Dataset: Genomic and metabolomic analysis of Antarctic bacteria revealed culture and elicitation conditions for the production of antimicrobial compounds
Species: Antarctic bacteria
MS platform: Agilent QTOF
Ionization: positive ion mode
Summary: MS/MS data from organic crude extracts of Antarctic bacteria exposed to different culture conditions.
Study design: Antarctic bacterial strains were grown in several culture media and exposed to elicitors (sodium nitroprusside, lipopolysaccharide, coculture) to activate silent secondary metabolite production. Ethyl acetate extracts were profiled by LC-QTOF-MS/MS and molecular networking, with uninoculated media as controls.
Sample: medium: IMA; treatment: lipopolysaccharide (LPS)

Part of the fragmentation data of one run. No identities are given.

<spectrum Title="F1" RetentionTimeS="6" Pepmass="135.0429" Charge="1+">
<Mz>51.9408 52.9465 53.9383 55.9342 56.9345 60.9874 61.0052 62.0164 63.0230 63.9423 67.9342 79.9405 81.9357 82.9310 92.0228 102.9216</Mz>
<rel>2 2 20 100 1 10 8 3 2 4 2 5 7 1 6 6</rel>
</spectrum>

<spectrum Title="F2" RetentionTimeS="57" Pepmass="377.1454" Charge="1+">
<Mz>53.0272 57.0227 61.0153 77.0234 78.0246 91.0354 103.0337 104.0338 116.0279 118.0402 128.0234 130.0376 131.0478 145.0451 156.0239 157.0354 170.0380 171.0416 172.0261 172.0551 198.0276 203.0275</Mz>
<rel>15 20 12 40 27 43 100 48 13 68 25 60 13 63 13 17 37 20 12 44 32 14</rel>
</spectrum>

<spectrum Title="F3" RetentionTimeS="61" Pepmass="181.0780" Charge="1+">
<Mz>51.0323 52.0365 64.0408 65.0508 70.0783 74.0294 75.0375 76.0439 77.0535 78.0462 78.0549 86.0285 87.0360 101.0583 102.0604 103.0571 115.0789 117.0752 124.0491 126.0662 127.0730 152.0729</Mz>
<rel>100 8 18 7 31 25 58 10 46 16 10 8 16 11 16 11 11 7 10 28 7 7</rel>
</spectrum>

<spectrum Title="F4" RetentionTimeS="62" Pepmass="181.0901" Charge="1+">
<Mz>51.0222 52.0163 52.0249 54.0314 63.0227 68.0514 70.0627 74.0162 75.0225 76.0146 76.0289 77.0390 80.0481 85.0080 88.0250 100.0173 101.0378 103.0473 120.0606 126.0449 127.0510 128.0575</Mz>
<rel>100 9 9 7 40 9 14 16 58 6 8 31 10 8 7 7 18 7 6 18 11 9</rel>
</spectrum>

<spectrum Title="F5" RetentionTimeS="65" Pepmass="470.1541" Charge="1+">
<Mz>56.0389 57.0349 58.0593 95.0445 97.0581 125.9960 137.0031 141.0843 154.0651 156.0742 177.0173 195.0587 201.0119 226.9903 236.0755 241.9875 254.9029 286.9685 296.9524 326.9830</Mz>
<rel>8 32 16 44 12 13 100 19 18 21 19 16 30 24 19 27 24 9 3 6</rel>
</spectrum>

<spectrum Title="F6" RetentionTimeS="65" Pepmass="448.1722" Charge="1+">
<Mz>53.0318 55.0118 56.0418 57.0257 58.0207 58.0570 59.0410 68.0392 81.0217 83.0486 84.0326 86.0475 101.0559 106.9985 108.0004 109.0140 110.0176 136.0185 137.0046 138.0066 142.0851 194.0539</Mz>
<rel>5 4 9 7 3 25 2 2 21 2 5 6 2 7 2 16 2 2 100 8 2 2</rel>
</spectrum>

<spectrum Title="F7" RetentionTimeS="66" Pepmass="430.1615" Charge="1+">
<Mz>53.0308 54.0328 55.0089 56.0413 57.0254 58.0227 58.0576 59.0396 70.0555 75.0787 81.0223 84.0319 85.0614 86.0462 101.0561 106.9969 108.0000 109.0138 128.0285 136.0191 137.0043 138.0073</Mz>
<rel>11 2 8 21 9 2 40 5 4 3 28 8 3 3 7 7 2 17 3 3 100 9</rel>
</spectrum>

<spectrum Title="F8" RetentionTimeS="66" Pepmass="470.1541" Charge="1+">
<Mz>56.0431 83.0358 86.0481 97.0576 124.0233 137.0046 163.1007 178.9624 192.0000 203.9954 216.9873 219.9856 226.9945 232.9317 234.0493 240.9672 243.0324 263.0131 272.0150 297.9585</Mz>
<rel>40 5 8 19 6 100 25 26 7 10 16 9 49 14 16 23 4 20 6 9</rel>
</spectrum>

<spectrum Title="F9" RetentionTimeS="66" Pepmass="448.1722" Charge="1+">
<Mz>53.0314 55.0105 56.0417 57.0250 58.0563 74.0480 75.0792 81.0227 82.0232 84.0313 85.0648 86.0473 106.9984 109.0132 113.0920 137.0040 138.0061 141.0809 147.0183 153.0479 194.0537 204.0427</Mz>
<rel>9 5 19 9 28 6 3 17 2 3 2 3 6 15 3 100 11 4 2 2 3 2</rel>
</spectrum>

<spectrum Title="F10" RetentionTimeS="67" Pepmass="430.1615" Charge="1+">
<Mz>53.0317 55.0115 56.0060 56.0435 57.0273 58.0587 69.0357 70.0574 74.0209 81.0246 84.0373 84.0706 85.0646 107.0011 109.0166 110.0180 136.0227 137.0079 138.0107 141.0843 147.0272 231.0509</Mz>
<rel>14 5 2 8 9 37 2 5 3 25 4 3 3 10 14 2 4 100 5 3 2 2</rel>
</spectrum>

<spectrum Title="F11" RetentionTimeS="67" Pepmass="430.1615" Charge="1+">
<Mz>53.0314 55.0123 56.0430 57.0263 58.0580 68.0406 70.0581 74.0514 81.0242 84.0340 85.0676 96.0667 107.0006 109.0142 120.0620 136.0247 137.0067 138.0105 141.0832 148.0274 193.0514 194.0518</Mz>
<rel>10 6 14 5 38 2 2 2 24 2 3 2 7 16 2 3 100 7 2 2 2 2</rel>
</spectrum>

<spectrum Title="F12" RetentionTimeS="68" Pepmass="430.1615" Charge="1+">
<Mz>53.0333 54.0346 55.0117 56.0416 58.0587 75.0817 79.0414 81.0243 84.0327 86.0473 107.0006 107.0363 109.0158 109.0482 116.0345 118.0465 137.0073 138.0100 167.0438 186.0381 194.0498 310.3247</Mz>
<rel>10 3 12 13 30 6 3 28 10 6 17 5 24 5 4 3 100 24 3 4 6 3</rel>
</spectrum>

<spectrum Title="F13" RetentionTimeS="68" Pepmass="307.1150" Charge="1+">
<Mz>53.0322 55.0103 55.0443 65.0300 77.0295 78.0235 79.0405 80.0462 83.0517 89.0246 91.0435 93.0473 94.0497 98.0446 109.0233 127.0420 142.0446 155.0506 165.0580 173.0448 207.0586 219.0647</Mz>
<rel>37 25 35 29 100 38 59 32 39 35 50 25 59 36 26 69 37 40 41 25 32 40</rel>
</spectrum>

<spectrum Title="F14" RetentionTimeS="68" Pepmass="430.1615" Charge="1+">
<Mz>53.0327 55.0112 56.0061 56.0422 57.0268 58.0578 71.0408 73.0171 81.0230 82.0252 83.0462 84.0335 86.0490 101.0585 107.0004 107.0603 109.0139 137.0058 138.0112 151.9968 194.0530 239.0910</Mz>
<rel>13 15 5 22 10 57 6 8 49 10 5 8 10 11 9 6 34 100 14 5 6 6</rel>
</spectrum>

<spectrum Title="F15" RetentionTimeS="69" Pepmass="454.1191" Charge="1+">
<Mz>56.0416 58.0577 137.0057 162.9770 164.9915 178.9685 184.9916 203.9987 212.0001 212.9823 227.0002 238.9862 239.9920 240.9781 241.9785 243.0000 267.9849 268.9797 269.9965 294.9669 294.9982 308.0183</Mz>
<rel>22 30 13 29 15 16 15 16 19 17 27 65 65 100 28 21 28 13 25 18 13 15</rel>
</spectrum>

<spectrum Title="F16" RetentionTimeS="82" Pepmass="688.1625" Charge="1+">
<Mz>60.0379 61.0386 96.0692 104.0360 106.0346 123.0311 137.0087 138.0094 139.0110 142.0323 150.0381 151.0385 157.0419 158.0441 178.0295 179.0352 196.0401 206.0187 219.9426 224.0308 225.0333 226.0388</Mz>
<rel>43 4 4 4 4 22 100 11 3 3 34 8 16 4 53 6 6 4 4 69 10 3</rel>
</spectrum>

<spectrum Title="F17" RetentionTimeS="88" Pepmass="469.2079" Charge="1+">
<Mz>69.0517 70.0441 72.0584 86.0720 103.0258 145.0376 146.0447 157.0182 157.0282 159.0472 170.0257 171.0328 172.0400 173.0428 186.0526 197.0356 198.0128 199.0146 200.0249 214.0410 243.0233 244.0267</Mz>
<rel>4 5 3 6 6 8 3 4 5 4 5 7 83 17 19 3 100 20 17 5 26 6</rel>
</spectrum>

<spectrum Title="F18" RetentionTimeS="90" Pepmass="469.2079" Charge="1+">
<Mz>61.0123 69.0495 84.0189 86.0729 118.0318 130.0281 145.0379 158.0389 159.0491 170.0213 171.0315 172.0405 173.0444 186.0522 187.0516 197.0286 198.0123 199.0150 200.0248 225.0122 243.0199 244.0221</Mz>
<rel>3 3 5 7 3 6 12 3 5 9 7 60 9 8 4 6 100 12 8 5 30 9</rel>
</spectrum>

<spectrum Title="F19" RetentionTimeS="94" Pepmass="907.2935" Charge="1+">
<Mz>137.0662 159.0042 180.1098 198.1220 215.0792 259.0854 302.0213 303.1090 316.1247 317.1277 334.1351 335.1345 341.1248 342.1222 343.1272 386.0335 442.1133 452.1368 454.1146 460.1247 461.1274 478.1371</Mz>
<rel>5 5 9 26 23 6 4 4 100 13 21 5 8 67 16 5 6 7 9 50 13 8</rel>
</spectrum>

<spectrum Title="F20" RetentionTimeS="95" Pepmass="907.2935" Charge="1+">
<Mz>198.1212 215.0768 216.0822 259.0802 272.1111 302.0202 316.1260 317.1273 320.2066 334.1305 342.1238 343.1212 403.0648 408.1040 411.0853 442.1189 460.1262 461.1285 478.1324 478.1515 479.1408 597.0385</Mz>
<rel>38 10 10 7 6 13 81 26 6 19 100 22 6 9 6 10 57 25 10 6 11 6</rel>
</spectrum>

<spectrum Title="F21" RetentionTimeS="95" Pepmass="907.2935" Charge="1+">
<Mz>159.0023 198.1198 199.1196 215.0757 259.0900 272.0954 316.1253 317.1257 334.1324 335.1405 341.1363 342.1223 343.1235 360.0626 408.1103 442.1140 452.1333 453.1430 454.1190 459.1306 460.1294 461.1292</Mz>
<rel>6 20 7 35 12 10 100 19 36 7 11 99 17 13 6 15 11 8 16 8 58 23</rel>
</spectrum>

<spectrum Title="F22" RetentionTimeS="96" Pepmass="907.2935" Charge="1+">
<Mz>115.0898 120.0837 137.0189 154.0935 159.0052 198.1194 215.0754 302.0202 316.1253 317.1285 334.1387 335.1398 341.1290 342.1204 343.1257 344.1382 409.1139 452.1453 460.1235 461.1269 478.1338 479.1357</Mz>
<rel>7 6 7 15 6 25 24 7 100 17 19 7 10 62 10 9 6 8 61 16 11 6</rel>
</spectrum>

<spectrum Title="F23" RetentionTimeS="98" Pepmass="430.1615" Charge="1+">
<Mz>53.0244 55.0026 56.0342 57.0192 58.0100 58.0492 70.0482 72.0615 81.0113 82.0147 83.0377 84.0208 91.0297 106.9825 108.0126 108.9990 136.0016 136.9864 137.9885 147.0209 192.0059 369.0161</Mz>
<rel>13 9 15 5 3 28 2 7 39 5 3 13 3 8 2 15 3 100 8 3 3 3</rel>
</spectrum>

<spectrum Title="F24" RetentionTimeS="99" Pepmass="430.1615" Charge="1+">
<Mz>53.0246 55.0038 56.0347 57.0192 58.0128 58.0504 70.0458 81.0119 84.0208 84.0573 86.0397 104.0313 106.9840 108.9998 110.0028 123.0561 136.0091 136.9874 137.9928 147.0007 192.0117 194.0300</Mz>
<rel>10 6 25 14 5 34 3 28 5 4 6 2 9 29 3 2 2 100 6 2 4 3</rel>
</spectrum>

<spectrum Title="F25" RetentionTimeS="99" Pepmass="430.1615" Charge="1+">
<Mz>53.0265 55.0036 56.0355 57.0190 58.0187 58.0511 70.0461 75.0726 81.0135 82.0168 84.0241 85.0567 86.0365 97.0550 101.0465 106.9869 109.0017 110.0051 136.0064 136.9905 137.9903 192.0207</Mz>
<rel>9 4 20 11 2 22 3 5 27 3 11 2 4 3 2 17 15 2 3 100 14 2</rel>
</spectrum>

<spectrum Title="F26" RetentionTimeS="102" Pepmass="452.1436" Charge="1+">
<Mz>55.0500 68.0266 73.9271 84.0706 94.0545 96.0319 144.0358 158.9897 159.0941 168.0345 177.9979 201.0686 207.0616 239.9938 271.0661 274.0681 280.0500 283.0004 305.0631 325.0837 330.0047 378.0588</Mz>
<rel>40 26 31 45 27 38 55 23 34 12 31 31 24 100 29 15 15 8 30 12 16 11</rel>
</spectrum>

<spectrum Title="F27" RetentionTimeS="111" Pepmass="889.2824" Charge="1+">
<Mz>87.0290 123.0604 180.0756 215.0450 259.0362 294.0912 300.9927 308.9540 316.0635 317.0623 318.0691 408.0270 425.0818 442.0320 443.0084 452.0427 459.0414 460.0398 461.0386 490.0641 617.1324 618.1261</Mz>
<rel>7 6 9 15 9 7 5 7 73 27 11 5 6 15 5 7 11 100 31 6 19 9</rel>
</spectrum>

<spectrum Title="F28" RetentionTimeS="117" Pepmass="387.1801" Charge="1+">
<Mz>51.0158 65.0312 69.0265 77.0301 78.0332 79.0456 80.0471 91.0436 92.0466 93.0562 103.0424 104.0475 105.0584 106.0605</Mz>
<rel>2 3 3 43 4 38 3 9 2 2 21 2 100 6</rel>
</spectrum>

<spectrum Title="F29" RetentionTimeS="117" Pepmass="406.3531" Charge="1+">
<Mz>55.0346 55.0487 56.0427 57.0631 58.0580 68.0385 69.0482 70.0564 71.0614 72.0722 82.0549 84.0726 88.0687 98.0847 101.0660 105.0570 117.0840 132.0850 168.1488 207.0744 219.8557 342.8896</Mz>
<rel>5 18 4 74 9 8 5 100 13 23 8 3 9 7 7 5 2 5 6 6 3 6</rel>
</spectrum>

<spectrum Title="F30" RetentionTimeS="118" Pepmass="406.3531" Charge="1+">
<Mz>53.0302 55.0479 56.0448 57.0627 58.0606 60.0348 67.0463 70.0573 71.0592 71.1033 88.0626 91.0398 131.0629 144.0644 146.0675 152.0378 166.0460 173.0563 182.1692 190.1276 261.0709</Mz>
<rel>13 16 8 78 25 14 3 100 18 2 25 10 4 5 2 7 4 9 12 18 19</rel>
</spectrum>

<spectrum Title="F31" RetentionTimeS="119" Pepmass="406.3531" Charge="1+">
<Mz>56.0420 57.0629 58.0638 60.0396 61.0620 67.0438 68.0412 70.0266 70.0562 71.0619 73.0770 84.0720 86.0854 88.0652 91.0419 110.0470 111.0284 114.0771 116.0051 131.0561 162.0467 188.0630</Mz>
<rel>13 100 17 6 9 11 15 4 80 6 3 7 16 22 6 4 5 24 7 8 4 8</rel>
</spectrum>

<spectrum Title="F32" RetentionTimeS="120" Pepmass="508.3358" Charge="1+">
<Mz>67.0656 68.0607 69.0810 70.0779 72.0931 86.1108 91.0693 95.1030 96.0639 119.0834 122.1141 123.0657 132.1041 149.0882 167.0858 169.1128 179.1166 193.1090 263.0403 278.1642 378.2829 478.3028</Mz>
<rel>26 31 32 48 85 100 57 23 38 44 27 34 19 32 31 49 24 28 35 20 31 19</rel>
</spectrum>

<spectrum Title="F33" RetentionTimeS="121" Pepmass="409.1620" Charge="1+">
<Mz>55.0272 67.0684 69.0800 77.0521 93.0862 120.1016 134.1158 144.0726 151.0755 166.1103 167.0871 169.1071 171.1305 179.0989 198.1795 204.0950 239.1401 274.2117 311.1736 336.2420</Mz>
<rel>25 42 100 31 20 11 4 28 9 26 57 32 9 27 15 36 14 29 32 28</rel>
</spectrum>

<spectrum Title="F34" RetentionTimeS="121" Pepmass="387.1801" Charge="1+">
<Mz>51.0144 53.0321 55.0114 55.0475 56.0430 69.0257 71.0584 77.0299 79.0449 80.0450 103.0431 104.0422 105.0574 106.0613 107.0459 115.0191 129.0356 131.0694 154.0507 166.0336 167.0510 184.0925</Mz>
<rel>2 2 4 7 6 3 2 52 35 3 23 3 100 19 3 3 2 2 2 2 7 3</rel>
</spectrum>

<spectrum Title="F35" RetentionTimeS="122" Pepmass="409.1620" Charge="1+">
<Mz>53.0337 57.9129 79.0456 80.0378 85.0349 91.0428 93.0492 117.0465 121.0572 123.0733 138.0760 142.0624 160.0509 167.0359 169.0796 182.0377 210.0744 217.0520 219.0643 233.0867 242.0646 260.0219</Mz>
<rel>50 21 100 93 42 31 63 26 61 55 20 70 34 83 30 52 22 31 32 28 34 21</rel>
</spectrum>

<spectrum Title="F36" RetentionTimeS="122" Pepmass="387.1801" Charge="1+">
<Mz>55.0471 61.0213 69.0221 70.0570 77.0295 79.0447 80.0393 88.0104 91.0424 94.0573 95.0395 103.0424 105.0574 106.0615 107.0467 111.9678 122.0761 170.0756 182.0608 271.0829 274.1242 302.1429</Mz>
<rel>3 3 3 7 49 48 3 3 16 4 3 19 100 10 4 4 2 4 3 3 3 3</rel>
</spectrum>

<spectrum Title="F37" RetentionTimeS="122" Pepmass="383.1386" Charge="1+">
<Mz>56.0505 60.0447 72.0423 77.0372 79.0536 91.0531 93.0665 105.0686 140.0491 141.0497 154.0657 167.0597 168.0629 169.0731 191.0696 192.0761 205.0726 217.0741 218.0834 219.0889 220.0945 353.1934</Mz>
<rel>3 5 5 6 5 4 4 6 49 13 3 100 15 8 7 8 5 11 35 73 14 5</rel>
</spectrum>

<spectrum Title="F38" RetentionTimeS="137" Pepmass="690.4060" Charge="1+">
<Mz>55.0538 72.0773 128.0290 149.0685 151.0170 165.0631 211.0657 224.0312 227.1001 228.1064 241.0431 282.1274 305.1917 307.0402 323.2307 340.1885 361.2027 391.2182 403.2324 432.2397 460.2338 478.2482</Mz>
<rel>32 28 39 26 39 19 57 19 55 25 36 23 27 21 22 31 21 35 23 56 23 100</rel>
</spectrum>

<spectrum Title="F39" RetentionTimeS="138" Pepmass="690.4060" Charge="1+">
<Mz>79.0539 110.0173 128.0323 140.0649 163.0841 208.1022 211.0641 225.0423 226.1124 251.0946 329.1816 329.2142 345.2205 373.2040 391.2196 394.2090 400.2114 416.2614 432.2427 448.2461 460.2271 478.2472</Mz>
<rel>35 82 73 39 49 37 65 41 80 33 33 42 40 69 100 36 37 41 50 35 35 76</rel>
</spectrum>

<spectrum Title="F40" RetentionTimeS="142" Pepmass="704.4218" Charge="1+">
<Mz>124.0360 128.0297 129.0310 185.0535 211.0685 211.1001 241.0370 241.1207 242.1152 328.1388 345.2138 354.1986 373.2030 374.2077 391.2199 393.2177 402.2308 405.2313 416.2209 432.2401 478.2461 479.2481</Mz>
<rel>20 20 16 18 21 16 20 25 20 17 19 30 15 25 76 22 42 28 40 23 100 21</rel>
</spectrum>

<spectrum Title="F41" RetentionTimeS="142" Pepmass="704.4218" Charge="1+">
<Mz>128.0312 154.0822 181.0571 211.0739 241.0441 241.1125 298.0843 325.1553 343.2005 344.1951 354.1363 361.2024 373.2035 374.2082 375.2180 391.2159 392.2268 398.2355 432.2463 448.2494 478.2491 479.2433</Mz>
<rel>85 20 25 43 32 65 20 22 25 19 19 22 24 21 21 100 25 23 35 24 46 38</rel>
</spectrum>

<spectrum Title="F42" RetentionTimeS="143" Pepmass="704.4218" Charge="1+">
<Mz>97.0713 147.0480 223.0662 233.0470 240.1259 241.0353 241.0783 241.1152 264.2236 286.1763 345.2027 354.1220 370.2047 373.1988 391.2166 433.2498 448.2440 461.2454 478.2459 478.2714 479.2494 527.3144</Mz>
<rel>31 35 77 42 51 25 36 30 34 29 35 35 25 29 100 49 27 30 56 57 25 27</rel>
</spectrum>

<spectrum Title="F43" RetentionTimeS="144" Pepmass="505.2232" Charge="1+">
<Mz>55.0541 65.0337 67.0541 77.0382 79.0540 80.0562 83.0472 85.0293 89.0605 91.0543 92.0578 103.0538 105.0696 106.0724 119.0483 131.0457 180.0888 193.0789</Mz>
<rel>3 1 1 13 22 2 2 1 1 17 1 10 100 8 2 1 1 1</rel>
</spectrum>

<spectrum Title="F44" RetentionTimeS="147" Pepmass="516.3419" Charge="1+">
<Mz>56.0328 57.0460 69.0045 70.0417 86.0646 95.0428 119.0069 139.9837 163.0074 194.0063 207.9711 259.9881 279.7477 459.0419 460.0457 486.0426</Mz>
<rel>15 51 12 48 100 31 26 20 10 12 16 3 13 4 14 19</rel>
</spectrum>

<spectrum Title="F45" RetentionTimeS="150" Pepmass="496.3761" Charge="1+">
<Mz>55.0268 55.0641 56.0589 57.0803 67.0638 69.0819 70.0842 73.0790 74.0717 79.0696 83.1011 84.1060 86.1119 87.1144 93.0838 95.1045 97.1180 98.1179 112.1315 113.1339 121.1242 154.1865</Mz>
<rel>32 66 12 9 7 61 6 5 5 6 16 4 100 6 6 7 13 6 11 7 5 8</rel>
</spectrum>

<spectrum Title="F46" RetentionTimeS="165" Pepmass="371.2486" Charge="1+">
<Mz>87.0431 130.0620 157.0880 158.0942 159.1091 166.0637 168.0767 169.0831 170.0898 181.0899 182.0961 183.1015 184.1127 185.1143 199.1298 310.1433 324.1583 325.1653 326.1768 339.1852 340.1873 341.1869</Mz>
<rel>3 2 17 9 3 2 4 2 3 3 6 1 13 2 2 2 5 7 4 100 28 4</rel>
</spectrum>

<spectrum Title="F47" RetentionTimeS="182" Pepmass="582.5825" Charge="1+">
<Mz>55.0627 57.0799 58.0748 58.0830 67.0632 68.0576 70.0772 71.0983 73.0402 81.0827 83.0994 85.1159 88.0586 88.0902 95.1014 97.1161 102.1095 109.1201 111.0572 311.3448 311.3624 574.6988</Mz>
<rel>7 100 4 6 4 3 51 29 6 5 4 13 3 46 13 7 18 3 4 3 3 3</rel>
</spectrum>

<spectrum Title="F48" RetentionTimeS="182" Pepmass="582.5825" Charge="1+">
<Mz>55.0623 57.0433 57.0790 58.0743 58.0830 67.0626 68.0596 69.0796 70.0769 71.0961 72.0908 81.0823 83.0982 85.1141 88.0902 102.1070 106.1036 175.8072 199.1673 298.3714 411.3124 429.3988</Mz>
<rel>24 4 100 4 4 6 3 11 41 33 4 5 3 8 48 13 7 4 3 3 3 4</rel>
</spectrum>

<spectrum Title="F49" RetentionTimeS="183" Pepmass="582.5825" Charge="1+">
<Mz>55.0628 57.0792 59.0780 67.0643 69.0820 70.0760 71.0964 73.0377 74.0730 80.0667 83.0987 85.0747 85.1150 88.0893 91.0693 95.1002 97.1150 102.1080 106.1021 109.1149 311.3365 312.3476</Mz>
<rel>12 100 4 9 5 27 26 3 3 5 4 3 13 47 3 3 4 9 7 5 9 5</rel>
</spectrum>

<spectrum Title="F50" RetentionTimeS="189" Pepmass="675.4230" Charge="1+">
<Mz>53.0378 55.0535 69.0337 83.0482 84.0780 85.0268 105.0705 107.0850 110.9722 132.0743 133.0610 135.0899 145.1019 158.0931 161.0942 164.0701 174.1270 271.1189 388.0705 491.3423 524.3612</Mz>
<rel>23 22 16 33 27 39 36 100 9 28 57 9 35 22 12 18 10 4 10 9 13</rel>
</spectrum>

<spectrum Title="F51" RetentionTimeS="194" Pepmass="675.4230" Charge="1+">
<Mz>57.0690 70.0682 71.0473 74.0927 105.0673 106.0678 119.0814 121.0590 140.0662 147.0758 147.0928 153.0604 171.0075 281.1621 324.3144 345.1871 363.2740 375.2159 429.2347 460.2647 491.4496 646.3409</Mz>
<rel>100 21 20 56 45 80 38 13 38 33 49 15 28 36 32 9 23 12 19 20 27 27</rel>
</spectrum>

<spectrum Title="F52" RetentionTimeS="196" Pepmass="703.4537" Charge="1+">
<Mz>55.0542 69.0342 85.0268 97.0304 111.0418 119.0836 133.0672 135.0858 145.0988 161.0989 196.1637 285.1128 338.2016 369.2136 383.1278 419.1746 420.1815 449.1144 521.2659 569.3722 653.3926</Mz>
<rel>38 100 25 8 67 29 14 42 8 9 26 7 13 19 15 20 10 4 8 15 13</rel>
</spectrum>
